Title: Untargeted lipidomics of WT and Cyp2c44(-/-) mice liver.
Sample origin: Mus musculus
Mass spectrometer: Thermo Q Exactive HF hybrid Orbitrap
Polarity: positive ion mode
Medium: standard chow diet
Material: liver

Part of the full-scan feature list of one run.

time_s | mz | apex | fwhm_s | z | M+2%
471 | 468.4769 | 1.8e6 | 5 | - | -
471 | 864.5773 | 1.7e6 | 8 | - | -
471 | 484.4704 | 1.6e6 | 6 | - | -
471 | 505.4004 | 1.1e6 | 7 | - | -
471 | 853.5500 | 8.7e5 | 6 | - | -
472 | 307.1900 | 9.2e6 | 8 | 1 | -
472 | 1112.7669 | 5.5e6 | 3 | 1 | 31
472 | 445.0145 | 3.9e6 | 11 | - | -
472 | 566.4545 | 3.5e6 | 4 | - | -
472 | 846.5659 | 2.2e6 | 4 | 1 | -
472 | 506.4186 | 2.1e6 | 9 | 1 | -
472 | 470.4553 | 2.1e6 | 4 | - | -
472 | 546.4498 | 2.0e6 | 9 | 1 | -
472 | 641.3755 | 1.5e6 | 7 | 1 | -
472 | 829.6120 | 1.4e6 | 4 | - | -
472 | 209.0805 | 1.3e6 | 9 | - | -
472 | 491.3838 | 1.1e6 | 6 | - | -
473 | 915.6695 | 9.1e6 | 6 | 1 | 19
473 | 931.6433 | 5.6e6 | 7 | 1 | 27
473 | 477.4661 | 5.2e6 | 4 | 1 | -
473 | 573.4287 | 5.0e6 | 5 | - | -
473 | 816.5548 | 3.8e6 | 5 | 1 | -
473 | 808.5862 | 1.6e6 | 5 | 1 | -
473 | 300.9908 | 1.3e6 | 12 | - | -
473 | 610.5766 | 9.8e5 | 11 | - | -
474 | 512.4662 | 9.3e6 | 5 | 1 | -
474 | 1142.8137 | 8.2e6 | 5 | 1 | 29
474 | 1068.8058 | 8.0e6 | 4 | 1 | 24
474 | 900.5608 | 7.9e6 | 5 | 1 | -
474 | 444.9947 | 5.4e6 | 3 | - | -
474 | 449.7158 | 5.2e6 | 3 | - | -
474 | 620.4912 | 2.9e6 | 11 | - | -
474 | 796.5131 | 2.6e6 | 4 | 1 | -
474 | 492.4043 | 2.1e6 | 9 | 1 | -
474 | 739.5062 | 1.7e6 | 4 | - | -
474 | 758.5339 | 1.7e6 | 12 | - | -
474 | 227.6740 | 1.3e6 | 7 | - | -
474 | 636.5932 | 1.0e6 | 5 | - | -
474 | 580.4567 | 9.5e5 | 7 | - | -
474 | 258.1697 | 8.7e5 | 6 | - | -
474 | 605.4390 | 6.5e6 | 5 | 1 | -
474 | 728.5232 | 5.5e6 | 10 | 1 | 10
474 | 445.0095 | 5.4e6 | 7 | - | -
474 | 347.1849 | 4.2e6 | 4 | 1 | -
474 | 652.4791 | 3.8e6 | 10 | 1 | -
474 | 331.1899 | 3.4e6 | 5 | 1 | -
474 | 349.2372 | 2.8e6 | 8 | 1 | -
474 | 784.5478 | 2.5e6 | 10 | - | -
474 | 448.1748 | 1.9e6 | 8 | - | -
474 | 365.3042 | 1.7e6 | 4 | - | -
474 | 549.5218 | 1.7e6 | 5 | 1 | -
474 | 998.5823 | 1.3e6 | 3 | - | -
474 | 407.2423 | 1.1e6 | 3 | - | -
474 | 448.4161 | 9.4e5 | 8 | - | -
474 | 349.2007 | 8.9e5 | 6 | - | -
475 | 289.1794 | 5.6e6 | 7 | 1 | -
475 | 479.4809 | 4.8e6 | 4 | 1 | -
475 | 589.4839 | 2.4e6 | 6 | - | -
475 | 889.6338 | 2.1e6 | 4 | 1 | -
475 | 850.5459 | 2.1e6 | 4 | 1 | -
475 | 726.4835 | 1.2e6 | 3 | - | -
475 | 437.3261 | 1.1e6 | 5 | - | -
476 | 874.5444 | 9.4e6 | 4 | 1 | -
476 | 808.5124 | 8.2e6 | 5 | 1 | -
476 | 780.5162 | 7.7e6 | 4 | - | -
476 | 801.5843 | 7.6e6 | 5 | - | -
476 | 870.6005 | 3.0e6 | 4 | 1 | -
476 | 1022.8351 | 1.6e6 | 5 | - | -
476 | 286.2242 | 1.6e6 | 4 | - | -
476 | 547.5059 | 1.6e6 | 8 | 1 | -
476 | 597.4871 | 1.2e6 | 4 | - | -
476 | 203.1791 | 1.0e6 | 9 | - | -
477 | 864.5909 | 8.2e6 | 3 | 1 | -
477 | 880.5862 | 7.5e6 | 4 | 1 | 22
477 | 790.5383 | 3.9e6 | 5 | 1 | -
477 | 447.4134 | 2.9e6 | 9 | - | -
477 | 459.3461 | 2.6e6 | 10 | 1 | -
477 | 668.5457 | 2.3e6 | 7 | 1 | -
477 | 642.5308 | 1.9e6 | 6 | - | -
477 | 596.5609 | 1.7e6 | 5 | - | -
477 | 213.6383 | 1.3e6 | 4 | - | -
477 | 219.1376 | 1.3e6 | 3 | - | -
477 | 700.5515 | 1.3e6 | 18 | 1 | -
477 | 597.5640 | 1.1e6 | 3 | - | -
477 | 213.6446 | 1.0e6 | 4 | - | -
478 | 814.5598 | 5.8e6 | 4 | 1 | -
478 | 876.5586 | 4.1e6 | 6 | 1 | -
478 | 526.5178 | 3.7e6 | 3 | 1 | -
478 | 681.4278 | 2.3e6 | 4 | 1 | -
478 | 841.5795 | 2.2e6 | 6 | - | -
478 | 510.4147 | 1.9e6 | 5 | - | -
478 | 800.5438 | 1.7e6 | 6 | - | -
478 | 618.4741 | 1.6e6 | 4 | - | -
478 | 666.5297 | 1.6e6 | 4 | - | -
478 | 600.4621 | 1.4e6 | 6 | - | -
478 | 652.5143 | 1.3e6 | 6 | - | -
478 | 509.4912 | 1.2e6 | 3 | - | -
478 | 756.5159 | 1.1e6 | 4 | - | -
478 | 891.6444 | 1.0e6 | 4 | - | -
478 | 1560.0946 | 6.9e6 | 4 | 1 | 43
478 | 470.3652 | 4.7e6 | 3 | - | -
478 | 782.4961 | 4.6e6 | 4 | 1 | 16
478 | 1558.0787 | 3.3e6 | 3 | 1 | -
478 | 698.4540 | 3.1e6 | 4 | - | -
478 | 1582.0800 | 2.5e6 | 3 | 1 | -
478 | 885.5492 | 1.6e6 | 6 | 1 | -
478 | 810.2329 | 1.3e6 | 4 | 3 | -
478 | 347.2213 | 1.2e6 | 4 | - | -
478 | 603.4609 | 1.2e6 | 7 | - | -
478 | 788.6061 | 1.1e6 | 4 | - | -
479 | 429.3719 | 6.4e6 | 5 | 1 | -
479 | 622.5039 | 6.3e6 | 5 | - | -
479 | 201.1342 | 4.3e6 | 4 | - | -
479 | 201.1403 | 3.4e6 | 4 | - | -
479 | 786.5638 | 2.6e6 | 4 | 1 | -
479 | 201.3851 | 2.2e6 | 6 | - | -
479 | 574.4542 | 2.0e6 | 12 | - | -
479 | 920.5860 | 2.0e6 | 7 | - | -
479 | 201.3911 | 1.7e6 | 6 | - | -
479 | 805.6285 | 1.6e6 | 3 | - | -
479 | 826.5341 | 1.5e6 | 5 | - | -
479 | 785.5521 | 1.4e6 | 5 | - | -
479 | 524.4064 | 1.0e6 | 4 | - | -
479 | 811.5662 | 9.3e5 | 5 | - | -
479 | 774.5074 | 9.1e5 | 3 | - | -
479 | 658.5411 | 9.0e5 | 33 | - | -
479 | 801.6475 | 8.8e5 | 4 | - | -
480 | 776.5814 | 6.4e6 | 4 | 1 | -
480 | 571.4352 | 6.2e6 | 5 | 1 | -
480 | 652.5509 | 3.3e6 | 9 | 1 | -
480 | 626.5356 | 2.2e6 | 9 | - | -
480 | 617.5147 | 2.2e6 | 5 | 1 | -
480 | 798.9360 | 1.3e6 | 4 | - | -
480 | 591.4983 | 1.2e6 | 3 | - | -
480 | 716.5208 | 1.1e6 | 4 | - | -
481 | 846.6006 | 2.0e6 | 4 | - | -
481 | 500.4456 | 1.9e6 | 4 | - | -
481 | 215.1792 | 1.6e6 | 7 | - | -
481 | 483.4182 | 1.3e6 | 6 | - | -
481 | 691.5387 | 1.1e6 | 5 | - | -
481 | 664.5148 | 1.1e6 | 8 | - | -
481 | 621.4937 | 1.0e6 | 11 | - | -
481 | 1577.0785 | 9.7e5 | 3 | 1 | -
481 | 337.2733 | 9.2e5 | 6 | - | -
482 | 790.5605 | 7.0e6 | 4 | 1 | -
482 | 517.3432 | 3.0e6 | 7 | 1 | -
482 | 836.5789 | 2.5e6 | 3 | 1 | -
482 | 599.5024 | 2.2e6 | 5 | 1 | -
482 | 852.5500 | 1.8e6 | 6 | 1 | -
482 | 712.4921 | 1.7e6 | 6 | 1 | -
482 | 717.5564 | 1.2e6 | 5 | 1 | -
482 | 607.4947 | 1.1e6 | 8 | - | -
482 | 771.5154 | 1.1e6 | 4 | - | -
483 | 207.6383 | 7.2e6 | 5 | 2 | -
483 | 844.5483 | 5.6e6 | 4 | 1 | 18
483 | 207.6447 | 5.4e6 | 5 | - | -
483 | 207.8890 | 3.8e6 | 5 | - | -
483 | 724.4699 | 3.5e6 | 5 | 1 | -
483 | 207.8954 | 2.7e6 | 5 | - | -
483 | 534.3698 | 2.7e6 | 7 | 1 | -
483 | 677.4316 | 1.6e6 | 4 | - | -
483 | 748.5477 | 1.5e6 | 5 | - | -
483 | 838.5418 | 1.5e6 | 4 | 1 | -
483 | 838.5958 | 1.3e6 | 5 | - | -
483 | 633.5091 | 1.1e6 | 9 | - | -
483 | 906.5979 | 1.0e6 | 4 | - | -
484 | 938.7453 | 6.8e6 | 6 | 1 | 22
484 | 587.4666 | 6.4e6 | 8 | 1 | -
484 | 1592.0650 | 4.5e6 | 4 | 1 | -
484 | 650.5360 | 3.8e6 | 9 | 1 | -
484 | 926.5770 | 3.0e6 | 4 | 1 | -
484 | 478.3880 | 2.3e6 | 8 | 1 | -
484 | 883.5345 | 1.9e6 | 3 | 1 | -
484 | 626.4782 | 1.7e6 | 6 | - | -
484 | 627.5391 | 9.9e5 | 8 | - | -
485 | 802.5972 | 5.0e6 | 8 | 1 | -
485 | 1524.0021 | 4.8e6 | 3 | 1 | 55
485 | 736.4907 | 4.2e6 | 5 | - | -
485 | 623.5055 | 4.1e6 | 11 | - | -
485 | 840.5886 | 3.1e6 | 4 | 1 | -
485 | 624.5926 | 2.1e6 | 7 | 1 | -
485 | 666.4943 | 1.8e6 | 8 | 1 | -
485 | 848.5433 | 1.5e6 | 3 | - | -
485 | 1501.0029 | 1.2e6 | 3 | - | -
486 | 1560.0969 | 5.4e6 | 4 | 1 | -
486 | 1542.0491 | 5.2e6 | 3 | 1 | -
486 | 1584.0973 | 3.5e6 | 5 | 1 | -
486 | 835.5625 | 2.5e6 | 5 | - | -
486 | 1566.0480 | 2.2e6 | 5 | 1 | -
486 | 786.0155 | 1.7e6 | 2 | - | -
486 | 728.5238 | 1.6e6 | 4 | 1 | -
486 | 816.5512 | 1.6e6 | 6 | - | -
486 | 594.5820 | 1.4e6 | 9 | 1 | -
486 | 1535.0863 | 1.3e6 | 2 | - | -
486 | 780.1417 | 1.1e6 | 5 | - | -
487 | 704.5230 | 6.8e6 | 3 | 1 | -
487 | 574.4826 | 6.8e6 | 5 | 1 | -
487 | 539.4447 | 4.8e6 | 6 | 1 | -
487 | 283.2053 | 3.6e6 | 7 | 1 | -
487 | 590.4798 | 3.4e6 | 6 | 1 | -
487 | 823.5616 | 2.8e6 | 3 | - | -
487 | 592.4931 | 2.3e6 | 6 | - | -
487 | 301.2157 | 2.0e6 | 16 | - | -
487 | 1590.0600 | 1.2e6 | 4 | 1 | -
487 | 317.2109 | 1.1e6 | 5 | - | -
487 | 750.5895 | 9.0e5 | 11 | - | -
487 | 934.7376 | 8.6e5 | 10 | 1 | 105
487 | 573.4508 | 5.4e6 | 7 | - | -
487 | 624.5174 | 2.5e6 | 8 | - | -
487 | 572.4387 | 1.7e6 | 4 | - | -
487 | 583.4714 | 1.0e6 | 6 | - | -
488 | 1594.0798 | 6.2e6 | 4 | 1 | -
488 | 1568.0629 | 3.7e6 | 7 | 1 | -
488 | 742.5386 | 3.7e6 | 8 | 1 | -
488 | 347.1851 | 1.7e6 | 5 | - | -
488 | 300.9910 | 1.2e6 | 6 | - | -
488 | 821.5483 | 1.2e6 | 5 | - | -
488 | 512.4304 | 8.8e5 | 4 | - | -
489 | 839.5541 | 9.3e6 | 4 | 1 | -
489 | 201.6381 | 6.3e6 | 5 | 2 | -
489 | 852.6098 | 6.2e6 | 5 | 1 | -
489 | 201.6442 | 4.8e6 | 5 | - | -
489 | 790.5745 | 4.0e6 | 6 | - | -
489 | 201.8889 | 3.2e6 | 5 | - | -
489 | 201.8950 | 2.5e6 | 4 | - | -
489 | 462.1454 | 2.2e6 | 6 | 1 | 27
489 | 882.5995 | 2.2e6 | 6 | 1 | -
489 | 865.5741 | 2.2e6 | 4 | - | -
489 | 678.5104 | 1.6e6 | 8 | - | -
489 | 606.5095 | 1.3e6 | 7 | - | -
489 | 828.5543 | 1.1e6 | 4 | - | -
489 | 565.4621 | 9.5e5 | 7 | - | -
490 | 1586.1113 | 8.9e6 | 7 | 1 | -
490 | 1486.0824 | 2.8e6 | 4 | 1 | -
490 | 1510.0796 | 2.3e6 | 4 | 1 | -
490 | 764.5597 | 2.1e6 | 6 | 1 | -
491 | 599.5028 | 9.6e6 | 6 | 1 | 10
491 | 1512.0954 | 9.1e6 | 4 | 1 | 49
491 | 859.5350 | 6.5e6 | 6 | 1 | 15
491 | 625.5207 | 3.2e6 | 7 | 1 | -
491 | 429.3716 | 3.0e6 | 6 | 1 | -
491 | 848.5803 | 1.9e6 | 5 | - | -
491 | 844.5866 | 1.6e6 | 6 | - | -
491 | 552.4620 | 9.4e5 | 7 | - | -
492 | 475.3771 | 9.2e6 | 10 | 1 | 7
492 | 315.1951 | 6.1e6 | 6 | 1 | -
492 | 1518.0492 | 3.0e6 | 6 | 1 | -
492 | 267.2103 | 2.8e6 | 5 | - | -
492 | 885.5518 | 2.5e6 | 5 | 1 | -
492 | 1494.0513 | 1.4e6 | 4 | 1 | 60
492 | 705.5531 | 1.3e6 | 3 | - | -
492 | 811.5642 | 1.0e6 | 4 | - | -
493 | 1520.0620 | 4.4e6 | 5 | 1 | -
493 | 858.5998 | 3.8e6 | 5 | - | -
493 | 814.5387 | 3.7e6 | 5 | 1 | -
493 | 816.5925 | 3.5e6 | 5 | 1 | -
493 | 602.4775 | 1.6e6 | 8 | 1 | -
494 | 1372.0069 | 1.2e6 | 5 | - | -
495 | 822.5996 | 7.8e6 | 4 | 1 | -
495 | 704.5246 | 7.2e6 | 4 | - | -
495 | 810.5275 | 7.1e6 | 4 | 1 | -
495 | 776.5230 | 5.5e6 | 4 | 1 | -
495 | 1550.1118 | 4.7e6 | 3 | 1 | -
495 | 766.5749 | 2.0e6 | 4 | - | -
495 | 841.5674 | 1.9e6 | 3 | - | -
495 | 821.5873 | 1.4e6 | 12 | - | -
495 | 489.3921 | 1.4e6 | 6 | - | -
495 | 578.4778 | 1.1e6 | 5 | - | -
496 | 852.5597 | 5.1e6 | 4 | 1 | -
496 | 1574.1125 | 2.7e6 | 4 | 1 | 87
496 | 1396.0069 | 1.7e6 | 4 | - | -
496 | 1556.0680 | 1.6e6 | 4 | - | -
496 | 1582.0836 | 1.2e6 | 3 | 1 | -
497 | 201.8891 | 6.8e6 | 7 | - | -
497 | 806.4293 | 3.0e6 | 5 | 1 | -
497 | 807.6434 | 2.8e6 | 6 | - | -
497 | 208.1421 | 1.7e6 | 8 | - | -
497 | 832.5107 | 1.4e6 | 6 | - | -
497 | 208.3930 | 9.7e5 | 8 | - | -
497 | 300.9953 | 8.8e5 | 6 | - | -
498 | 806.1639 | 2.5e6 | 7 | 1 | -
499 | 812.2840 | 3.4e6 | 4 | - | -
500 | 201.6445 | 7.9e6 | 7 | - | -
500 | 1550.1114 | 5.9e6 | 4 | 1 | 52
500 | 1544.0639 | 5.4e6 | 4 | 1 | -
500 | 1570.0811 | 5.3e6 | 7 | 1 | -
500 | 201.8952 | 4.0e6 | 7 | - | -
500 | 808.0032 | 1.8e6 | 7 | 2 | -
500 | 806.1180 | 1.2e6 | 5 | - | -
500 | 208.1484 | 1.1e6 | 8 | - | -
501 | 818.5693 | 6.9e6 | 3 | - | -
501 | 810.5288 | 6.4e6 | 3 | 1 | -
501 | 1576.1259 | 3.8e6 | 4 | 1 | -
501 | 780.5536 | 3.5e6 | 4 | 1 | -
501 | 1520.0685 | 3.2e6 | 4 | - | -
501 | 539.4440 | 2.4e6 | 3 | - | -
501 | 333.2056 | 1.6e6 | 4 | - | -
501 | 269.2258 | 1.3e6 | 5 | - | -
502 | 714.5070 | 9.7e6 | 5 | 1 | -
502 | 878.5763 | 4.2e6 | 3 | 1 | -
502 | 1522.0774 | 4.2e6 | 4 | - | -
502 | 766.5748 | 3.2e6 | 4 | - | -
502 | 285.2208 | 2.7e6 | 3 | 1 | -
502 | 604.4939 | 2.4e6 | 4 | - | -
502 | 489.3926 | 2.2e6 | 3 | - | -
502 | 826.5939 | 2.1e6 | 4 | 1 | -
502 | 890.5788 | 2.0e6 | 4 | - | -
502 | 1526.1107 | 1.4e6 | 4 | - | -
502 | 538.5542 | 1.3e6 | 4 | - | -
502 | 808.1683 | 9.3e5 | 7 | - | -
503 | 783.6411 | 4.0e6 | 5 | - | -
503 | 788.0536 | 3.3e6 | 5 | - | -
503 | 202.1410 | 3.3e6 | 10 | - | -
503 | 202.1476 | 2.4e6 | 6 | 2 | -
503 | 778.1371 | 1.7e6 | 5 | - | -
503 | 202.3927 | 1.5e6 | 5 | - | -
503 | 202.3984 | 1.1e6 | 7 | - | -
504 | 777.1441 | 3.4e6 | 5 | - | -
504 | 789.0681 | 1.5e6 | 5 | - | -
505 | 777.1886 | 1.9e6 | 4 | - | -
506 | 1572.0947 | 9.4e6 | 4 | 1 | 61
506 | 1496.0637 | 3.2e6 | 4 | 1 | -
507 | 1490.1110 | 9.6e6 | 3 | 1 | 48
507 | 706.5390 | 9.3e6 | 5 | 1 | -
507 | 790.5745 | 5.3e6 | 3 | 1 | -
507 | 1554.0459 | 5.0e6 | 4 | 1 | 55
507 | 536.1636 | 3.6e6 | 4 | 1 | 31
508 | 1578.1415 | 4.1e6 | 4 | 1 | -
508 | 763.7644 | 2.8e6 | 4 | - | -
509 | 836.5448 | 6.7e6 | 4 | - | -
509 | 738.6465 | 2.3e6 | 5 | 1 | -
509 | 379.0255 | 1.6e6 | 5 | 2 | -
509 | 379.2763 | 1.5e6 | 5 | - | -
509 | 838.5554 | 1.0e6 | 6 | - | -
510 | 1461.1329 | 3.9e6 | 5 | 1 | 42
510 | 758.1854 | 2.7e6 | 5 | - | -
511 | 1566.1421 | 8.8e6 | 5 | - | -
511 | 818.6055 | 2.0e6 | 9 | 1 | -
511 | 627.5337 | 1.5e6 | 6 | 1 | -
511 | 887.5653 | 1.4e6 | 5 | - | -
513 | 792.5898 | 7.1e6 | 5 | 1 | -
513 | 1423.0726 | 3.2e6 | 4 | 1 | -
514 | 1498.0813 | 7.8e6 | 3 | 1 | 51
514 | 1555.1486 | 4.2e6 | 3 | - | -
514 | 1531.0505 | 3.2e6 | 5 | 1 | 76
514 | 1504.0323 | 2.8e6 | 3 | 1 | -
514 | 744.5554 | 2.7e6 | 3 | - | -
514 | 769.5474 | 1.6e6 | 3 | - | -
514 | 729.5894 | 1.5e6 | 5 | 1 | -
514 | 784.9777 | 1.0e6 | 3 | - | -
514 | 1592.1581 | 9.1e6 | 4 | 1 | 58
514 | 1506.0456 | 5.5e6 | 3 | 1 | -
514 | 1480.0333 | 3.1e6 | 3 | - | -
514 | 1536.0953 | 1.8e6 | 5 | 1 | -
514 | 1557.1621 | 1.5e6 | 8 | - | -
514 | 1530.1441 | 1.5e6 | 5 | 1 | -
514 | 1562.1051 | 1.2e6 | 3 | - | -
515 | 1574.1104 | 8.5e6 | 3 | 1 | 80
515 | 778.5385 | 5.3e6 | 4 | 1 | -
515 | 1580.1598 | 4.9e6 | 5 | 1 | -
515 | 820.6224 | 3.1e6 | 5 | 1 | -
515 | 752.6082 | 3.0e6 | 4 | - | -
515 | 880.5910 | 2.3e6 | 5 | 1 | -
515 | 774.5447 | 2.1e6 | 4 | 1 | -
515 | 690.5093 | 9.8e5 | 4 | - | -
516 | 748.5281 | 8.5e6 | 4 | 1 | -
516 | 720.5540 | 8.4e6 | 5 | 1 | 9
516 | 1587.2027 | 4.9e6 | 3 | 1 | 47
516 | 600.4976 | 3.5e6 | 6 | 1 | -
516 | 829.6564 | 2.5e6 | 4 | - | -
517 | 208.6525 | 8.3e6 | 5 | 2 | -
517 | 208.8968 | 6.0e6 | 5 | - | -
517 | 208.9032 | 4.2e6 | 5 | - | -
517 | 580.6023 | 1.3e6 | 5 | - | -
518 | 203.1791 | 7.0e6 | 5 | 1 | -
518 | 1432.0341 | 6.9e6 | 4 | 1 | -
518 | 1458.0492 | 5.8e6 | 4 | 1 | 44
518 | 285.2209 | 4.8e6 | 4 | 1 | -
518 | 1482.0482 | 4.7e6 | 5 | 1 | 73
518 | 606.5090 | 3.2e6 | 4 | 1 | -
518 | 708.5563 | 3.0e6 | 5 | 1 | -
518 | 550.6271 | 2.1e6 | 4 | - | -
518 | 369.3510 | 2.0e6 | 5 | 1 | -
518 | 1514.1120 | 1.6e6 | 3 | 1 | -
518 | 634.5337 | 1.3e6 | 9 | - | -
518 | 1501.0957 | 1.3e6 | 8 | 1 | -
519 | 742.5746 | 7.0e6 | 3 | 1 | -
519 | 267.2104 | 5.8e6 | 4 | 1 | -
519 | 862.6283 | 4.9e6 | 7 | 1 | 22
519 | 718.5725 | 4.3e6 | 4 | 1 | -
519 | 524.5021 | 4.1e6 | 3 | - | -
519 | 692.5599 | 3.9e6 | 3 | - | -
519 | 788.5445 | 3.8e6 | 4 | 1 | -
519 | 806.5698 | 3.4e6 | 9 | 1 | -
519 | 539.4449 | 2.6e6 | 3 | - | -
519 | 776.5591 | 2.0e6 | 4 | - | -
519 | 1509.0658 | 1.9e6 | 5 | 1 | -
519 | 567.4768 | 1.9e6 | 4 | 1 | -
519 | 620.5258 | 1.7e6 | 3 | - | -
519 | 337.2732 | 1.7e6 | 4 | - | -
